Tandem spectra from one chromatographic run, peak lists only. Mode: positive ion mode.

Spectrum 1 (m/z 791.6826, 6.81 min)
```
* 127.059 4.0
* 181.118 3.7
* 207.077 3.5
* 234.116 6.9
* 235.097 3.4
* 305.106 5.2
* 313.276 6.7
* 321.219 3.9
* 333.182 3.7
* 346.268 3.8
* 352.052 9.0
* 354.061 4.0
* 371.674 3.8
* 424.906 4.2
* 441.300 3.7
* 474.245 5.9
* 542.295 3.9
* 545.293 3.5
* 581.208 5.1
* 624.602 4.4
* 676.259 17.0
* 677.261 8.8
* 678.253 27.7
* 679.259 16.0
* 680.259 4.7
* 682.254 4.6
* 691.924 4.1
* 697.058 3.8
* 701.120 3.6
* 726.762 4.5
* 732.766 3.9
* 747.072 4.0
* 764.803 4.5
* 789.343 100.0
* 789.477 4.8
* 789.516 4.1
```

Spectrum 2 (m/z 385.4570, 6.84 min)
```
* 116.987 45.9
* 119.082 32.4
* 133.084 38.7
* 135.079 36.9
* 192.938 36.0
* 195.103 31.5
* 198.200 32.4
* 214.079 34.2
* 237.130 33.3
* 255.127 35.1
* 260.116 38.7
* 271.148 32.4
* 272.911 32.4
* 281.144 37.8
* 283.106 42.4
* 285.179 31.5
* 292.929 36.0
* 309.235 40.5
* 311.121 41.4
* 311.159 32.4
* 314.668 44.2
* 315.198 44.2
* 319.676 37.8
* 321.743 36.9
* 337.167 38.7
* 337.862 58.6
* 342.251 33.3
* 345.220 44.2
* 347.676 42.4
* 357.303 34.2
* 365.206 100.0
* 365.718 46.8
* 367.188 38.7
* 371.827 53.2
* 383.135 38.7
* 383.342 41.4
```

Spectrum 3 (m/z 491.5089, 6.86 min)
```
* 121.064 16.3
* 133.114 21.5
* 135.056 18.3
* 136.085 17.1
* 140.043 19.9
* 141.091 16.3
* 176.981 16.3
* 213.070 31.5
* 217.129 15.5
* 217.954 17.5
* 219.145 25.1
* 225.127 19.5
* 230.078 18.7
* 235.234 16.3
* 243.112 17.5
* 275.125 21.9
* 280.168 19.1
* 288.921 15.9
* 313.276 19.1
* 325.207 15.9
* 332.192 15.9
* 335.143 30.3
* 379.168 19.1
* 380.174 18.3
* 383.155 15.9
* 401.178 21.5
* 410.930 16.7
* 423.333 20.3
* 432.152 19.5
* 435.227 19.9
* 453.201 17.1
* 454.337 15.5
* 457.128 16.7
* 488.269 18.3
* 488.299 16.7
* 489.379 100.0
```

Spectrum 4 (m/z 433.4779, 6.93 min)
```
* 142.062 68.7
* 152.109 45.8
* 158.962 57.8
* 162.094 69.9
* 186.030 50.6
* 196.847 48.2
* 220.931 48.2
* 224.838 47.0
* 226.954 100.0
* 237.032 49.4
* 255.214 59.0
* 260.251 72.3
* 276.053 56.6
* 293.134 84.3
* 296.195 59.0
* 297.233 45.8
* 305.072 47.0
* 305.666 51.8
* 307.087 45.8
* 311.311 55.4
* 315.146 59.0
* 325.143 49.4
* 335.118 53.0
* 337.936 65.1
* 345.044 65.1
* 347.184 60.2
* 367.822 47.0
* 375.201 54.2
* 387.288 59.0
* 392.111 55.4
* 395.136 68.7
* 405.699 54.2
* 407.203 47.0
* 425.215 50.6
* 430.325 50.6
* 431.245 51.8
```

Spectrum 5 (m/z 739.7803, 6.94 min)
```
* 100.114 26.8
* 165.092 35.9
* 191.102 28.1
* 191.176 29.4
* 228.006 28.1
* 279.213 35.3
* 288.161 26.8
* 288.932 27.4
* 301.188 27.4
* 310.248 37.9
* 311.205 29.4
* 312.129 28.1
* 325.175 30.1
* 347.191 26.8
* 348.208 27.4
* 354.241 27.4
* 359.225 61.4
* 370.209 28.8
* 397.183 28.1
* 436.265 27.4
* 459.198 29.4
* 547.354 30.1
* 555.371 28.8
* 563.377 30.7
* 566.408 26.8
* 607.358 30.1
* 613.365 69.3
* 626.374 100.0
* 627.379 88.9
* 628.412 34.0
* 652.768 27.4
* 675.401 27.4
* 699.362 30.7
* 718.392 34.0
* 737.395 49.7
* 737.505 28.1
```

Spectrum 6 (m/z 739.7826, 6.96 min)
```
* 149.093 19.7
* 162.094 18.9
* 176.029 19.7
* 178.086 20.9
* 191.102 34.9
* 213.105 17.7
* 230.053 18.5
* 234.109 31.7
* 236.144 16.9
* 275.171 17.7
* 288.160 43.8
* 313.019 17.3
* 341.306 17.7
* 347.183 17.3
* 397.244 16.9
* 401.310 18.1
* 415.269 18.1
* 434.380 17.3
* 464.140 19.3
* 469.152 18.9
* 497.284 19.7
* 498.318 19.3
* 529.315 45.8
* 557.070 19.3
* 562.838 18.5
* 570.245 17.7
* 581.102 20.1
* 612.359 24.1
* 626.377 100.0
* 627.384 40.5
* 628.379 19.3
* 645.229 19.3
* 668.869 20.9
* 669.398 18.5
* 723.258 18.1
* 737.502 24.9
```

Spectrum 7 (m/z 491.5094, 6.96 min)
```
* 135.139 45.0
* 148.069 28.2
* 153.053 38.3
* 155.105 26.2
* 169.044 52.3
* 171.082 28.2
* 179.041 27.5
* 180.995 28.9
* 185.119 33.5
* 198.082 32.2
* 203.103 27.5
* 218.132 33.5
* 233.182 28.2
* 241.098 26.8
* 241.161 28.9
* 246.065 31.5
* 255.083 41.6
* 257.097 32.9
* 288.922 27.5
* 309.211 26.8
* 326.026 26.8
* 327.933 27.5
* 340.879 28.9
* 345.735 28.2
* 369.066 36.2
* 379.172 26.8
* 395.349 30.2
* 403.117 30.9
* 412.262 30.2
* 421.198 32.2
* 428.243 32.9
* 453.311 29.5
* 457.132 37.6
* 487.899 36.9
* 488.282 28.9
* 489.379 100.0
```

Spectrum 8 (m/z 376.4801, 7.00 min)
```
* 74.007 6.9
* 116.050 38.6
* 117.052 7.6
* 121.097 8.0
* 159.116 8.5
* 165.003 9.4
* 172.114 51.9
* 173.116 6.7
* 174.109 14.0
* 195.128 9.6
* 198.949 7.1
* 201.104 9.2
* 204.084 8.0
* 206.087 8.1
* 243.071 8.3
* 259.237 7.3
* 271.109 6.9
* 293.175 7.8
* 300.156 8.3
* 301.135 16.8
* 302.142 7.4
* 307.289 9.9
* 309.203 100.0
* 310.065 7.8
* 310.207 10.1
* 313.181 9.4
* 315.170 8.1
* 322.661 8.3
* 328.210 10.3
* 331.184 7.1
* 334.338 8.5
* 335.183 8.1
* 355.118 9.7
* 362.301 7.1
* 374.112 8.1
* 374.246 14.0
```

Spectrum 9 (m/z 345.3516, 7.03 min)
```
* 111.120 75.3
* 133.100 52.2
* 147.112 65.2
* 157.164 75.3
* 164.074 63.7
* 176.066 60.9
* 191.143 58.0
* 201.158 56.5
* 210.917 72.4
* 220.039 71.0
* 222.116 58.0
* 243.121 55.1
* 246.078 68.1
* 247.140 58.0
* 252.904 68.1
* 254.143 63.7
* 264.082 72.4
* 270.316 100.0
* 275.181 84.0
* 279.166 62.3
* 285.142 50.7
* 287.240 81.2
* 297.151 58.0
* 297.182 56.5
* 297.233 52.2
* 299.123 58.0
* 304.238 60.9
* 305.204 65.2
* 321.183 50.7
* 324.677 71.0
* 326.062 53.6
* 327.181 72.4
* 338.239 66.6
* 340.094 81.2
* 343.132 72.4
* 343.219 76.8
```

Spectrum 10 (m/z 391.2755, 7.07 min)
```
* 121.114 46.4
* 133.045 60.7
* 149.027 64.3
* 161.133 44.0
* 162.974 64.3
* 180.089 58.3
* 188.022 46.4
* 189.066 51.2
* 221.058 51.2
* 229.776 48.8
* 229.948 61.9
* 237.158 44.0
* 249.165 52.3
* 253.274 54.7
* 262.306 63.1
* 279.179 45.2
* 281.869 44.0
* 283.119 50.0
* 290.133 48.8
* 297.954 53.6
* 298.713 60.7
* 311.900 63.1
* 313.258 57.1
* 317.052 59.5
* 322.182 57.1
* 322.997 44.0
* 323.662 66.7
* 331.217 50.0
* 337.116 63.1
* 337.332 61.9
* 349.233 48.8
* 353.215 59.5
* 359.160 53.6
* 368.787 54.7
* 389.225 100.0
* 389.269 48.8
```

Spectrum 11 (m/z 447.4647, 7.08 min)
```
* 54.983 81.1
* 93.067 73.6
* 202.903 94.4
* 203.039 77.3
* 203.062 75.5
* 215.955 79.3
* 239.058 67.9
* 243.115 79.3
* 261.064 92.4
* 264.272 98.1
* 278.020 81.1
* 281.104 96.2
* 283.160 71.7
* 308.151 66.0
* 320.901 88.7
* 323.251 67.9
* 336.153 86.8
* 367.180 100.0
* 371.245 75.5
* 376.817 98.1
* 385.234 92.4
* 386.912 71.7
* 395.131 71.7
* 396.719 79.3
* 400.815 69.8
* 415.208 67.9
* 417.230 86.8
* 424.258 71.7
* 425.115 73.6
* 426.343 75.5
* 445.288 62.3
* 445.757 79.3
```

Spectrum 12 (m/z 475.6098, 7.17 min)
```
* 103.056 29.1
* 107.080 25.8
* 133.102 27.2
* 137.134 24.5
* 146.095 63.6
* 161.145 27.2
* 163.144 25.2
* 176.023 24.5
* 182.118 27.2
* 184.109 64.3
* 186.123 31.8
* 198.124 33.1
* 199.130 37.1
* 206.897 26.5
* 215.153 33.8
* 215.216 23.8
* 227.075 24.5
* 235.164 24.5
* 278.885 16.6
* 295.117 42.4
* 304.269 29.8
* 313.209 25.2
* 372.354 23.2
* 386.289 23.2
* 413.924 34.4
* 420.243 30.5
* 423.288 25.8
* 455.300 24.5
* 472.343 35.1
* 472.390 26.5
* 473.346 100.0
```

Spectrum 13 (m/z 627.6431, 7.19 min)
```
* 153.058 45.5
* 158.963 39.9
* 181.064 35.0
* 181.099 39.0
* 185.033 37.4
* 185.057 40.7
* 187.093 43.9
* 189.126 42.3
* 191.137 37.4
* 216.933 52.9
* 239.234 34.2
* 276.870 35.0
* 288.921 52.9
* 303.066 35.0
* 313.272 100.0
* 317.240 36.6
* 359.277 39.0
* 371.128 82.1
* 401.190 36.6
* 401.226 40.7
* 417.193 42.3
* 424.891 50.4
* 475.324 35.8
* 497.309 78.9
* 499.312 40.7
* 525.741 36.6
* 592.288 39.0
* 592.869 44.7
* 603.816 37.4
* 616.794 35.8
* 616.927 35.8
* 619.183 43.1
* 622.396 35.8
* 624.351 35.0
* 624.402 34.2
* 624.612 34.2
```

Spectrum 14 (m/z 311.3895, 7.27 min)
```
* 121.036 47.1
* 133.105 37.5
* 156.932 50.0
* 172.159 37.5
* 177.052 35.6
* 193.057 41.3
* 193.107 40.4
* 195.801 47.1
* 221.150 43.3
* 230.884 53.9
* 235.066 51.9
* 275.105 37.5
* 280.271 34.6
* 289.686 33.7
* 290.167 55.8
* 294.153 40.4
* 295.308 33.7
* 299.701 38.5
* 306.007 48.1
* 308.183 55.8
* 308.746 59.6
* 309.202 100.0
* 309.255 42.3
* 309.303 57.7
```

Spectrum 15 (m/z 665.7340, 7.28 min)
```
* 131.085 6.4
* 133.116 7.4
* 142.084 10.0
* 167.109 7.4
* 168.098 6.5
* 227.174 6.6
* 241.133 6.2
* 249.127 6.6
* 283.198 10.5
* 294.175 5.8
* 295.162 7.7
* 305.165 6.1
* 311.254 8.4
* 376.317 100.0
* 376.377 6.5
* 377.324 10.9
* 401.222 5.8
* 406.039 6.0
* 426.228 6.8
* 437.192 6.0
* 458.243 5.8
* 476.247 5.7
* 496.822 6.5
* 498.309 6.6
* 533.337 6.0
* 535.836 5.7
* 592.850 6.8
* 605.436 6.0
* 617.447 6.4
* 647.404 6.0
* 648.929 6.8
* 649.497 6.6
* 662.364 6.8
* 662.493 8.4
* 663.466 14.3
* 663.538 5.8
```

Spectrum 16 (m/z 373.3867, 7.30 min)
```
* 96.993 29.9
* 113.044 47.0
* 149.037 31.6
* 161.133 36.7
* 186.122 43.6
* 211.059 32.5
* 220.931 30.8
* 229.191 33.3
* 235.060 31.6
* 253.184 35.9
* 270.179 42.7
* 271.196 32.5
* 271.240 29.9
* 275.055 36.7
* 293.942 32.5
* 298.211 46.2
* 301.941 36.7
* 307.157 61.5
* 321.654 44.5
* 322.686 40.2
* 327.217 26.5
* 333.160 36.7
* 334.244 38.5
* 337.793 34.2
* 346.234 40.2
* 358.195 39.3
* 363.176 32.5
* 367.199 34.2
* 370.409 47.0
* 371.164 31.6
* 371.245 100.0
* 371.375 35.9
* 371.728 48.7
* 371.816 31.6
```

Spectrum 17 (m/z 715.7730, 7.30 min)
```
* 135.049 3.8
* 147.153 4.1
* 199.103 3.8
* 215.149 3.9
* 219.113 3.6
* 242.929 4.1
* 251.154 4.5
* 281.139 4.7
* 311.263 5.3
* 312.952 4.1
* 334.167 4.5
* 363.920 5.0
* 365.193 6.1
* 366.193 7.7
* 369.177 4.2
* 384.176 4.2
* 414.163 3.7
* 425.215 100.0
* 426.215 39.4
* 427.219 7.0
* 430.131 3.7
* 497.324 4.3
* 513.368 4.5
* 530.749 4.0
* 531.295 3.9
* 554.175 4.2
* 586.371 4.0
* 602.378 35.9
* 603.391 11.5
* 618.411 4.0
* 628.442 3.7
* 648.336 3.6
* 695.472 3.8
* 696.380 4.1
* 708.812 3.6
* 713.442 11.2
```

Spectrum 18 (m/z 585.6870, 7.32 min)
```
* 109.099 41.9
* 111.038 54.8
* 138.056 52.7
* 147.098 51.6
* 150.970 40.9
* 163.073 52.7
* 177.122 30.1
* 212.113 41.9
* 215.105 47.3
* 223.155 45.2
* 243.214 37.6
* 257.099 48.4
* 295.124 47.3
* 295.165 63.5
* 313.270 80.6
* 314.270 50.5
* 327.224 57.0
* 343.150 72.1
* 408.722 50.5
* 421.100 38.7
* 426.331 36.5
* 461.255 37.6
* 501.366 50.5
* 506.279 47.3
* 524.410 45.2
* 549.287 46.2
* 556.347 45.2
* 560.268 51.6
* 570.493 38.7
* 581.903 38.7
* 582.396 100.0
* 583.467 25.8
```

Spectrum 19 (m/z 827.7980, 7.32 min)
```
* 281.136 6.9
* 349.199 3.6
* 365.192 15.8
* 366.192 4.1
* 425.214 100.0
* 426.217 22.0
* 427.223 6.3
* 428.216 3.4
* 824.501 4.0
```

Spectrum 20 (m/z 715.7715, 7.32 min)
```
* 135.015 5.8
* 173.160 6.2
* 187.112 7.1
* 197.121 5.9
* 202.923 6.9
* 219.145 5.8
* 231.050 5.8
* 279.076 5.5
* 290.164 5.9
* 313.270 10.2
* 334.218 5.7
* 365.195 20.2
* 373.272 5.7
* 387.354 5.9
* 399.665 6.7
* 407.219 6.8
* 422.200 6.4
* 425.213 100.0
* 426.217 21.9
* 427.213 10.6
* 428.013 6.1
* 490.249 12.4
* 531.309 8.8
* 576.425 5.7
* 586.771 6.6
* 602.376 31.6
* 603.380 19.7
* 604.383 5.7
* 632.509 6.3
* 637.474 5.5
* 644.335 5.5
* 662.493 6.3
* 676.663 6.4
* 680.862 5.7
* 712.403 6.7
* 713.437 12.5
```

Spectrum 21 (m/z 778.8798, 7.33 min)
```
* 119.082 10.8
* 135.119 9.6
* 165.136 8.6
* 171.121 7.3
* 184.073 7.0
* 224.161 7.3
* 241.192 7.0
* 241.919 7.3
* 247.040 7.3
* 281.133 9.4
* 304.162 8.4
* 313.273 8.2
* 327.090 7.7
* 365.190 17.3
* 371.245 7.3
* 374.302 14.3
* 375.306 8.6
* 376.320 49.8
* 377.326 23.6
* 378.328 14.9
* 381.214 7.5
* 409.201 10.0
* 412.177 7.7
* 425.211 100.0
* 425.370 9.3
* 426.217 25.9
* 447.172 7.0
* 478.317 7.2
* 585.678 7.5
* 595.800 7.7
* 601.452 8.0
* 618.441 7.2
* 621.457 7.0
* 699.427 7.5
* 732.486 8.7
* 775.366 7.2
```

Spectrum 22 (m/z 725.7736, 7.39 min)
```
* 117.065 46.2
* 145.053 58.1
* 187.153 55.9
* 219.119 57.0
* 221.156 47.3
* 222.157 45.2
* 227.954 49.5
* 259.135 67.8
* 259.199 48.4
* 287.199 66.7
* 291.229 48.4
* 311.244 49.5
* 313.270 100.0
* 314.298 46.2
* 315.184 50.5
* 337.241 49.5
* 347.222 51.6
* 348.224 92.5
* 401.261 45.2
* 410.184 51.6
* 426.220 60.2
* 448.692 50.5
* 473.091 52.7
* 478.856 68.8
* 565.882 54.9
* 575.188 49.5
* 588.991 47.3
* 594.421 55.9
* 643.380 46.2
* 683.430 53.8
* 697.994 50.5
* 705.574 49.5
* 722.273 57.0
* 723.391 50.5
* 723.443 91.4
* 723.522 85.0
```

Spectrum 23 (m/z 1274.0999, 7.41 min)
```
* 226.949 47.6
* 241.105 47.6
* 317.211 46.4
* 335.143 44.0
* 360.908 53.6
* 403.161 44.0
* 453.158 42.9
* 475.366 45.2
* 481.193 45.2
* 558.234 42.9
* 567.227 44.0
* 568.254 50.0
* 600.973 64.3
* 691.285 42.9
* 711.378 42.9
* 729.263 50.0
* 729.308 46.4
* 740.306 48.8
* 743.426 100.0
* 825.344 73.8
* 835.538 51.2
* 857.451 58.4
* 874.826 50.0
* 880.845 47.6
* 883.379 51.2
* 944.687 44.0
* 972.576 67.9
* 1019.529 65.5
* 1083.309 71.4
* 1083.443 63.1
* 1103.998 53.6
* 1159.468 59.5
* 1161.515 50.0
* 1175.227 42.9
* 1207.300 46.4
* 1271.768 59.5
```

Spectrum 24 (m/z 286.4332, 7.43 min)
```
* 92.977 26.5
* 93.065 24.5
* 109.099 24.5
* 116.107 33.1
* 121.099 29.1
* 136.115 29.1
* 149.023 29.1
* 154.986 29.1
* 162.967 23.8
* 178.953 26.5
* 200.070 28.5
* 207.206 25.2
* 215.196 23.2
* 220.931 47.7
* 252.171 26.5
* 266.168 36.4
* 269.265 29.1
* 269.304 25.8
* 277.152 29.1
* 284.292 41.7
* 284.330 100.0
* 284.922 25.8
```

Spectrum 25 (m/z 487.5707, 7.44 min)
```
* 56.018 75.4
* 105.067 61.0
* 139.105 53.3
* 143.086 59.7
* 186.125 49.3
* 198.128 100.0
* 200.941 48.0
* 207.066 61.0
* 216.156 63.7
* 226.949 45.5
* 231.144 61.0
* 268.123 48.0
* 286.229 46.7
* 306.035 61.0
* 308.190 52.0
* 316.058 74.0
* 324.017 48.0
* 343.770 52.0
* 356.747 76.6
* 361.154 45.5
* 375.293 49.3
* 377.208 57.2
* 404.161 57.2
* 433.137 53.3
* 435.298 58.5
* 444.974 58.5
* 450.735 57.2
* 452.668 49.3
* 457.143 77.9
* 457.307 53.3
* 459.364 48.0
* 466.121 61.0
* 466.355 59.7
* 467.254 63.7
* 478.130 58.5
* 481.818 59.7
```

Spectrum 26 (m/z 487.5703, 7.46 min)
```
* 125.095 47.8
* 155.106 52.1
* 198.124 73.9
* 199.126 85.9
* 214.094 56.5
* 215.152 83.7
* 217.194 44.5
* 248.118 45.6
* 253.006 46.7
* 261.132 56.5
* 277.112 54.3
* 302.156 53.2
* 338.266 72.8
* 339.672 47.8
* 343.685 55.4
* 352.674 52.1
* 357.225 48.9
* 371.192 58.7
* 386.873 45.6
* 400.183 54.3
* 405.175 60.8
* 406.181 47.8
* 406.213 55.4
* 417.117 58.7
* 417.987 52.1
* 427.236 46.7
* 428.241 50.0
* 435.825 47.8
* 447.072 50.0
* 448.116 66.3
* 452.800 48.9
* 455.174 57.6
* 457.120 48.9
* 465.167 48.9
* 466.133 100.0
* 485.794 54.3
```

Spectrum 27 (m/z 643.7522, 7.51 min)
```
* 145.099 45.5
* 160.084 58.4
* 169.094 37.6
* 179.105 43.6
* 199.145 38.6
* 200.952 57.4
* 253.126 50.5
* 263.158 37.6
* 279.159 51.5
* 302.131 41.6
* 305.165 45.5
* 307.935 37.6
* 315.170 38.6
* 327.303 41.6
* 332.848 40.6
* 345.232 40.6
* 356.721 38.6
* 357.240 47.5
* 405.330 43.6
* 420.860 47.5
* 421.325 41.6
* 456.214 55.4
* 485.862 46.5
* 497.299 100.0
* 512.341 49.5
* 523.258 43.6
* 530.278 53.5
* 531.855 45.5
* 546.865 40.6
* 558.263 38.6
* 562.484 51.5
* 599.400 40.6
* 614.326 46.5
* 624.408 37.6
* 640.421 87.1
* 641.443 38.6
```

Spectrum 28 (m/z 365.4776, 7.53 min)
```
* 61.991 12.4
* 109.097 13.6
* 112.991 11.6
* 121.102 18.1
* 129.070 15.5
* 139.145 16.7
* 142.078 14.1
* 153.068 11.6
* 155.086 11.9
* 157.101 100.0
* 158.099 33.9
* 159.115 42.7
* 161.123 14.7
* 169.102 14.4
* 170.104 13.6
* 181.102 13.8
* 183.118 11.9
* 186.979 16.7
* 220.932 11.6
* 233.051 16.4
* 234.055 13.0
* 239.234 17.5
* 242.130 13.0
* 269.072 13.6
* 286.306 24.0
* 291.186 19.5
* 295.244 12.4
* 310.725 15.8
* 313.277 11.9
* 316.925 16.1
* 322.347 15.0
* 324.272 13.6
* 336.971 13.0
* 338.189 11.9
* 355.314 16.1
* 363.190 23.7
```

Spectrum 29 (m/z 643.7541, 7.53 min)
```
* 93.067 64.5
* 101.066 69.4
* 121.064 72.6
* 125.091 67.8
* 133.093 64.5
* 152.987 71.0
* 160.086 74.2
* 167.144 67.8
* 203.071 64.5
* 213.033 69.4
* 214.135 69.4
* 223.010 75.8
* 233.149 83.9
* 233.221 71.0
* 250.153 90.3
* 267.072 61.3
* 273.221 67.8
* 306.892 61.3
* 309.162 64.5
* 349.282 66.1
* 359.195 61.3
* 375.872 67.8
* 381.277 75.8
* 434.232 66.1
* 454.732 79.0
* 479.310 62.9
* 545.136 72.6
* 558.429 75.8
* 564.946 64.5
* 577.497 83.9
* 590.320 74.2
* 593.297 64.5
* 602.117 66.1
* 608.874 74.2
* 641.384 77.4
* 641.468 100.0
```

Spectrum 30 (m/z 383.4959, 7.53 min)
```
* 95.090 8.1
* 135.079 7.7
* 135.943 8.1
* 146.101 8.7
* 157.097 21.9
* 160.112 7.9
* 173.130 12.5
* 183.107 12.9
* 185.132 17.0
* 187.118 8.1
* 188.148 7.7
* 197.130 10.2
* 199.148 12.0
* 203.179 7.7
* 209.135 8.2
* 211.148 17.1
* 212.151 8.2
* 213.162 15.2
* 214.167 18.0
* 215.149 8.9
* 225.164 13.3
* 231.170 14.2
* 239.176 16.6
* 247.250 7.7
* 268.211 7.7
* 275.277 8.2
* 285.270 10.0
* 309.257 8.6
* 317.188 8.4
* 323.274 9.9
* 325.283 8.9
* 337.289 11.2
* 341.176 12.5
* 365.318 100.0
* 366.326 14.7
* 367.323 8.7
```

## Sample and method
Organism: Cyanobacteria
Acquired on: maXis
Preparation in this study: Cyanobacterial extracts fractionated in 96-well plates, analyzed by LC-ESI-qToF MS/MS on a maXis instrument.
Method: LC-ESI-qToF MS/MS, maXis
Data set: Cyanobacteria
